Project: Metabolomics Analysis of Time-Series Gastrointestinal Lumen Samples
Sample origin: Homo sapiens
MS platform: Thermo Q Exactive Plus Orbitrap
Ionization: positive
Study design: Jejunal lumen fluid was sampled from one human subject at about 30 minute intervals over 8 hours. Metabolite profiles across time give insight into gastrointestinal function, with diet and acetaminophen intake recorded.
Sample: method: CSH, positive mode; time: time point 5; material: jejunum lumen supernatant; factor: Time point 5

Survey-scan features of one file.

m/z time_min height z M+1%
354.896 12.56 2.2e5 - -
284.911 12.56 2.0e5 - -
548.830 12.56 1.5e5 - -
258.128 12.56 1.5e5 - -
535.457 12.56 1.3e5 - -
279.233 12.56 1.0e5 - -
384.368 12.57 1.9e5 - -
304.262 12.57 1.6e5 - -
372.048 12.57 1.5e5 - -
217.099 12.57 1.2e5 - -
195.187 12.57 3.6e5 - -
291.244 12.57 2.5e5 - -
257.169 12.57 1.8e5 - -
520.438 12.57 1.2e5 - -
212.075 12.58 4.4e5 - -
458.422 12.58 2.0e5 - -
177.022 12.59 1.7e5 - -
159.027 12.59 1.6e5 - -
180.103 12.59 1.4e5 - -
684.806 12.59 1.2e5 - -
252.233 12.59 1.2e5 - -
138.092 12.59 1.1e5 - -
214.113 12.60 3.2e5 - -
614.821 12.60 1.5e5 - -
549.473 12.60 1.2e5 - -
214.037 12.60 4.3e5 - -
750.796 12.60 1.6e5 - -
342.193 12.60 1.5e5 - -
215.106 12.60 1.4e5 - -
397.344 12.60 1.3e5 - -
130.162 12.61 3.2e5 - -
237.077 12.61 2.3e5 - -
214.116 12.61 1.9e5 - -
180.160 12.61 1.3e5 - -
144.139 12.61 1.1e5 - -
142.004 12.63 4.5e5 - -
534.454 12.63 3.7e5 - -
214.958 12.63 1.9e5 - -
682.808 12.63 1.8e5 - -
437.877 12.63 1.2e5 - -
355.333 12.63 1.2e5 - -
352.247 12.63 1.2e5 - -
415.274 12.63 1.9e5 - -
450.342 12.63 1.5e5 - -
214.120 12.63 1.4e5 - -
123.102 12.63 1.0e5 - -
223.218 12.66 1.4e5 - -
140.998 12.66 1.1e5 - -
379.918 12.66 1.1e5 - -
239.226 12.66 7.0e5 1 15
449.339 12.66 4.1e5 - -
214.068 12.66 2.5e5 - -
229.110 12.66 2.1e5 - -
490.871 12.66 1.9e5 - -
214.116 12.66 1.6e5 - -
161.007 12.66 1.3e5 - -
237.234 12.66 1.1e5 - -
153.139 12.67 4.6e5 - -
692.837 12.67 4.2e5 - -
556.862 12.67 4.1e5 - -
624.850 12.67 2.8e5 - -
558.859 12.67 1.7e5 - -
786.837 12.67 1.5e5 - -
132.139 12.67 1.5e5 - -
214.056 12.67 1.2e5 - -
178.135 12.68 6.1e5 - -
828.813 12.68 4.0e5 - -
760.826 12.68 3.4e5 - -
167.155 12.68 2.6e5 - -
318.242 12.68 2.4e5 - -
896.802 12.68 2.1e5 - -
694.835 12.68 1.7e5 - -
854.824 12.68 1.5e5 - -
718.846 12.68 1.4e5 - -
626.848 12.68 1.3e5 - -
609.883 12.68 1.0e5 - -
429.242 12.69 6.5e5 1 28
214.031 12.69 6.3e5 - -
1110.793 12.69 5.6e5 - -
217.105 12.69 5.1e5 - -
1178.780 12.69 4.4e5 - -
600.885 12.69 4.0e5 - -
880.828 12.69 2.8e5 - -
194.129 12.69 2.6e5 - -
948.816 12.69 2.0e5 - -
689.866 12.69 2.0e5 - -
731.846 12.69 1.8e5 - -
173.079 12.70 4.0e5 - -
242.927 12.70 1.6e5 - -
215.106 12.70 1.2e5 - -
220.168 12.70 1.2e5 - -
187.058 12.70 5.4e5 1 9
258.099 12.70 4.4e5 - -
624.933 12.70 3.9e5 - -
760.908 12.70 2.1e5 - -
160.181 12.70 2.1e5 - -
828.897 12.70 1.9e5 - -
284.994 12.71 5.7e5 - -
488.957 12.71 5.6e5 - -
198.957 12.71 5.3e5 - -
556.946 12.71 4.9e5 - -
420.970 12.71 4.5e5 - -
200.075 12.71 3.9e5 - -
536.880 12.71 2.7e5 - -
604.868 12.71 2.5e5 - -
692.920 12.71 2.4e5 - -
218.152 12.71 2.2e5 - -
128.954 12.72 5.3e5 - -
468.893 12.72 4.2e5 - -
264.930 12.72 4.1e5 - -
400.905 12.72 3.4e5 - -
672.856 12.72 2.4e5 - -
332.917 12.72 2.3e5 - -
258.151 12.72 2.2e5 - -
352.982 12.72 1.8e5 - -
172.207 12.73 4.6e5 - -
740.843 12.73 2.3e5 - -
808.832 12.73 2.1e5 - -
274.275 12.73 2.0e5 - -
876.819 12.73 1.2e5 - -
786.842 12.73 1.9e5 - -
556.863 12.73 1.5e5 - -
812.843 12.73 1.1e5 - -
472.904 12.74 7.3e5 - -
676.867 12.74 4.0e5 - -
142.004 12.74 3.8e5 - -
744.855 12.74 3.7e5 - -
214.037 12.74 3.0e5 - -
854.831 12.74 2.2e5 - -
196.160 12.74 1.7e5 - -
670.850 12.74 1.4e5 - -
650.865 12.74 1.3e5 - -
922.818 12.74 1.2e5 - -
186.222 12.75 2.1e5 - -
760.827 12.75 1.3e5 - -
157.084 12.76 1.3e5 - -
158.020 12.76 1.1e5 - -
598.850 12.76 1.8e5 - -
164.921 12.76 1.5e5 - -
712.838 12.76 1.0e5 - -
530.862 12.77 1.3e5 - -
252.047 12.78 3.7e5 - -
214.066 12.78 1.5e5 - -
218.921 12.78 1.0e5 - -
602.862 12.79 1.7e5 - -
214.145 12.80 4.3e5 - -
492.886 12.81 1.9e5 - -
534.874 12.82 2.3e5 - -
214.123 12.82 1.1e5 - -
156.043 12.85 1.0e5 - -
466.887 12.87 2.1e5 - -
164.931 12.87 1.0e5 - -
214.036 12.88 4.2e5 - -
139.124 12.91 4.4e5 - -
142.004 12.92 2.7e5 - -
